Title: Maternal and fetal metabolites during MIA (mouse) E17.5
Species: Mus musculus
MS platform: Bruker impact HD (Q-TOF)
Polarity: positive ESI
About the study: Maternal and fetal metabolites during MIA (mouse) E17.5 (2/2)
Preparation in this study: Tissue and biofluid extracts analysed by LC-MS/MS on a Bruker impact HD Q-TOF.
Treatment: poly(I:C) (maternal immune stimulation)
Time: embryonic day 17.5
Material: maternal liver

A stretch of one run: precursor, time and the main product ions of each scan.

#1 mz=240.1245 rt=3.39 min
83.0500 10, 89.0474 8, 108.0443 17, 111.9818 7, 121.0676 7
126.0551 10, 127.0380 14, 129.1039 8, 134.0575 9, 135.0641 8
136.0758 9, 157.9957 9, 159.0880 8, 181.0519 11, 181.0973 15
185.0531 6, 202.1144 9, 206.0809 17, 216.0571 9, 218.0435 8
223.0635 11, 240.1239 100

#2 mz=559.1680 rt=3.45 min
85.0257 4, 127.0391 100, 128.0412 7, 130.0455 4, 145.0551 6
193.0489 4, 252.0914 5, 253.0797 6, 271.0847 19, 289.0917 4
290.0997 4, 361.0862 4, 379.1021 6, 396.1451 4, 397.1148 38
398.1112 14, 399.0835 4, 540.2372 4, 556.1929 4, 556.2378 4
556.2841 5, 557.2505 7

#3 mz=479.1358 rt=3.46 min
87.0569 5, 97.0288 16, 136.0619 100, 137.0657 5, 138.0335 5
178.0521 27, 179.0533 10, 196.0630 18, 197.0627 8, 237.0692 6
251.1015 5, 271.0834 5, 290.1446 5, 308.0807 5, 316.1291 6
344.0757 15, 402.8939 5, 433.2198 5, 476.1711 4, 476.2365 5
477.2648 5, 479.1353 52

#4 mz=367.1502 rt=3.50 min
84.0444 17, 127.0384 27, 129.1005 34, 131.0687 27, 136.0845 18
146.0647 28, 148.0768 18, 154.0698 17, 159.0448 18, 165.1018 22
176.0735 24, 181.1032 21, 212.0607 18, 231.0317 19, 247.0925 19
307.0134 19, 308.1668 19, 329.7978 21, 349.1436 95, 365.1289 43
365.1665 29, 367.1505 100

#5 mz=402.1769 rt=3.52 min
86.0937 4, 96.8790 3, 126.0547 13, 127.0430 6, 148.0719 2
163.1085 3, 215.0772 2, 221.1252 4, 240.0542 3, 240.1246 100
241.1275 7, 242.0969 2, 242.1382 3, 256.0698 2, 335.8361 2
362.2197 3, 369.1877 2, 383.1492 3, 390.1421 2, 400.1333 4
400.2242 4, 400.2724 2

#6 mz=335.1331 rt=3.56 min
104.0477 7, 127.0388 100, 129.0523 8, 131.0718 20, 145.0520 14
173.0834 66, 187.0840 11, 201.0701 8, 216.1010 8, 224.0604 10
239.0519 10, 250.0028 9, 271.0138 11, 300.8955 8, 315.1110 8
315.6854 8, 316.1435 9, 324.6762 8, 326.1040 8, 329.1573 8
330.1894 8, 333.1964 12

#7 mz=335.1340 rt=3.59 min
127.0394 100, 134.0960 8, 138.0536 5, 145.0519 12, 151.0986 7
169.1080 7, 173.0827 80, 174.0909 6, 188.0658 5, 197.1052 9
206.1087 6, 208.1084 7, 208.1516 6, 235.0555 8, 246.1230 9
263.2726 7, 276.1354 6, 284.0637 6, 289.0870 6, 289.1231 7
303.1604 5, 317.0664 7

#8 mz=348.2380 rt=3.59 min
121.0996 5, 123.1153 32, 127.0401 22, 136.0607 12, 151.1190 5
177.0667 4, 185.0841 6, 211.0858 7, 235.1155 7, 243.0730 4
257.0876 5, 261.0870 7, 265.1119 4, 285.0871 6, 323.8622 5
329.1109 25, 330.1183 8, 338.6945 5, 339.1539 6, 346.1328 10
346.1609 5, 348.2377 100

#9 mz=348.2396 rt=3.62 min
86.0887 5, 123.1176 25, 147.1270 3, 185.0832 10, 185.1658 3
209.1080 3, 211.0914 6, 222.0864 4, 239.0906 3, 267.1084 3
285.0846 4, 298.1150 3, 311.0974 4, 329.1153 19, 329.2024 3
331.1420 4, 335.0293 3, 346.0915 4, 346.1513 6, 346.2021 4
346.2345 5, 348.2381 100

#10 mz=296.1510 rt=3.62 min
132.0469 7, 136.0791 9, 144.0991 5, 148.0683 6, 168.1053 6
176.0769 8, 182.0819 34, 187.1009 7, 191.0798 7, 205.7676 7
208.0294 6, 220.0510 6, 220.1243 8, 222.1572 6, 231.1040 8
236.0486 8, 236.1327 10, 249.0523 5, 265.1308 11, 276.1345 6
289.0688 7, 296.1507 100

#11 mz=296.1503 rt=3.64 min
86.0963 11, 102.0523 11, 114.0533 10, 123.0809 11, 127.0392 15
133.0536 13, 136.0637 15, 150.0550 18, 162.0256 11, 168.1081 15
182.0805 24, 183.0535 11, 183.0793 12, 239.1315 16, 243.1158 12
251.1432 13, 274.7655 15, 276.1478 28, 276.1886 11, 283.7177 11
287.1598 12, 296.1504 100

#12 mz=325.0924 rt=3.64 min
82.9540 18, 113.0603 13, 117.0956 16, 123.0611 17, 127.0398 100
130.0534 18, 150.0774 13, 154.0610 17, 181.0504 50, 199.0603 45
200.0515 15, 217.1340 13, 220.1002 14, 224.1251 14, 228.1183 16
251.0041 19, 279.1330 21, 301.1450 22, 307.7706 13, 308.6749 16
312.1336 24, 323.1540 29

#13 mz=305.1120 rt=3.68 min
116.0714 5, 146.0981 5, 156.0701 5, 182.0764 6, 188.0736 9
195.0918 49, 202.0851 6, 204.0620 5, 207.0625 5, 207.0910 5
212.1317 11, 212.9583 8, 215.0860 5, 230.0842 5, 258.1428 5
259.1091 6, 272.0511 5, 285.1228 24, 286.0973 6, 287.1262 6
303.1350 87, 305.1119 100

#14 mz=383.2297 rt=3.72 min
127.0390 21, 127.0860 23, 151.1034 17, 155.0865 18, 223.1470 26
225.1651 17, 229.1527 45, 235.0554 19, 252.1353 22, 256.1013 16
275.0963 18, 287.1369 18, 305.1462 18, 330.1681 18, 344.1548 17
359.1494 23, 363.1583 17, 363.1979 17, 367.1105 19, 381.0232 21
381.1955 47, 383.2298 100

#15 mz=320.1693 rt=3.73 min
84.0441 11, 88.0371 20, 103.0384 46, 113.0646 13, 127.0372 18
127.0841 11, 131.0712 100, 132.1099 11, 144.1041 31, 145.1051 11
192.0703 13, 202.1220 11, 218.1168 14, 274.1667 24, 275.1700 11
280.0331 11, 295.0153 12, 310.1421 15, 318.0974 11, 318.1528 22
318.1912 39, 320.1674 74

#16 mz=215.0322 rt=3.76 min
113.0573 7, 140.0643 8, 145.0475 7, 149.0234 9, 150.0932 8
168.1364 14, 175.0878 7, 176.0356 7, 183.0202 11, 192.9982 9
197.0685 7, 197.0940 7, 215.0320 100

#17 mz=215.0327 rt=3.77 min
91.0572 5, 105.0713 6, 134.9477 2, 140.1108 6, 151.1047 4
168.0756 9, 168.1351 9, 169.1448 8, 186.0628 5, 191.0378 7
193.0060 6, 193.0559 6, 197.1397 7, 199.0821 3, 215.0313 100

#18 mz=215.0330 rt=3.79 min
109.0604 2, 141.0505 3, 150.0895 3, 157.0496 3, 159.0649 2
168.0701 2, 168.1391 8, 174.0407 5, 174.9927 3, 179.0633 2
191.0036 2, 197.0729 8, 198.0782 3, 199.0714 2, 213.2300 2
215.0326 100

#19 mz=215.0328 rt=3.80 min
128.9914 2, 138.0671 2, 140.0627 1, 147.0701 2, 150.1321 1
152.0779 2, 153.0947 1, 154.0149 1, 167.1506 1, 168.1425 5
169.0762 1, 193.0227 1, 196.0312 1, 198.9678 1, 211.0146 1
213.0409 2, 215.0324 100

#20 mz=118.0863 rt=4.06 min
107.0398 8, 118.0848 100

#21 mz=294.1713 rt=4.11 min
85.0262 94, 103.0550 73, 136.0811 63, 144.1066 50, 154.9453 60
160.1015 73, 163.0900 98, 177.0174 96, 178.0558 62, 194.1165 75
203.0725 81, 206.0074 50, 214.0824 62, 234.1108 85, 254.0276 100
255.0625 69, 258.1235 52, 261.0595 48, 274.1564 48, 275.1673 50
277.0540 60, 279.1663 50

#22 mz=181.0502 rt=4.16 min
88.9317 1, 108.0435 2, 119.0738 2, 120.0782 3, 121.0540 2
122.0578 2, 128.0112 2, 134.0598 2, 135.0971 2, 138.0601 4
138.0890 4, 149.0238 1, 149.0748 1, 153.0107 2, 153.0514 9
159.9612 1, 160.0762 2, 160.1425 3, 162.0679 2, 162.0911 19
165.9812 2, 181.0498 100

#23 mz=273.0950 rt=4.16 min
118.0700 8, 122.9733 8, 126.0385 7, 132.9581 9, 152.0673 9
171.8804 12, 179.0594 8, 183.0933 9, 199.0474 9, 200.0724 10
202.0934 8, 213.1280 7, 215.0283 10, 219.1066 8, 225.0844 10
227.0493 24, 227.0697 11, 249.0425 7, 251.1208 10, 253.1568 7
261.0671 10, 273.0968 100

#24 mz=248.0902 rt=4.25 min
134.0522 5, 138.9524 6, 148.1125 12, 149.0144 5, 156.0889 5
159.0393 5, 164.1892 7, 167.0255 4, 170.0985 4, 174.0919 5
181.1360 5, 186.0889 7, 187.0459 7, 187.1092 6, 190.0510 5
208.0482 7, 208.0876 3, 211.0180 4, 226.0486 6, 230.0737 15
236.0430 9, 248.0888 100

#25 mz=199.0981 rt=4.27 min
97.0289 6, 106.9944 7, 110.9684 6, 124.0774 8, 127.0370 13
134.0918 9, 140.0318 6, 153.0852 7, 170.1757 8, 172.0967 9
176.9634 6, 180.1079 8, 181.0854 8, 186.0398 4, 191.0174 3
199.0949 100

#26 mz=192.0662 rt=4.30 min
130.0634 4, 138.0596 5, 144.0805 3, 146.0933 8, 146.9664 3
147.0631 7, 148.0949 3, 150.0574 12, 162.9694 3, 164.0642 7
164.9858 2, 167.0724 2, 173.0627 2, 173.1429 6, 175.1046 3
176.0702 3, 181.0481 3, 192.0660 100

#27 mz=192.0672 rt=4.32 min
93.0533 8, 94.0601 11, 112.0265 11, 115.0705 6, 117.0553 11
127.0371 11, 131.0512 16, 135.0455 7, 146.0938 5, 146.9807 8
149.9520 8, 150.0539 11, 164.0377 4, 164.0938 9, 164.9862 12
192.0655 100

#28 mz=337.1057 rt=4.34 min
107.0502 10, 110.0627 9, 119.0495 12, 121.0648 10, 135.0422 13
163.0435 9, 184.0514 9, 187.1248 10, 211.0458 9, 231.1575 11
234.0740 9, 244.0419 9, 253.1170 10, 255.0660 26, 275.0820 10
280.1216 13, 292.0485 10, 321.1213 10, 322.1628 9, 335.0237 9
335.1348 12, 337.1035 100

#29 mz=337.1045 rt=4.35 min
123.0770 8, 127.0455 8, 149.0114 8, 195.0646 6, 198.1222 11
221.1031 9, 245.1146 7, 252.0575 9, 255.0621 18, 256.0648 12
266.0763 7, 280.0667 7, 281.0141 10, 294.0956 8, 309.1148 8
318.1006 7, 330.1752 7, 335.0227 12, 335.1039 6, 335.1396 16
335.1752 12, 337.1062 100

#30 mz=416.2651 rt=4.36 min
84.0800 7, 99.0800 11, 141.0743 8, 145.1080 6, 148.1155 11
149.1339 6, 177.1281 13, 179.1118 7, 186.9670 9, 228.9801 6
235.0601 8, 237.1534 11, 239.0983 7, 281.0565 7, 303.0462 6
323.0873 6, 354.1660 6, 355.0688 7, 375.6514 7, 389.1619 6
414.7278 12, 416.2665 100
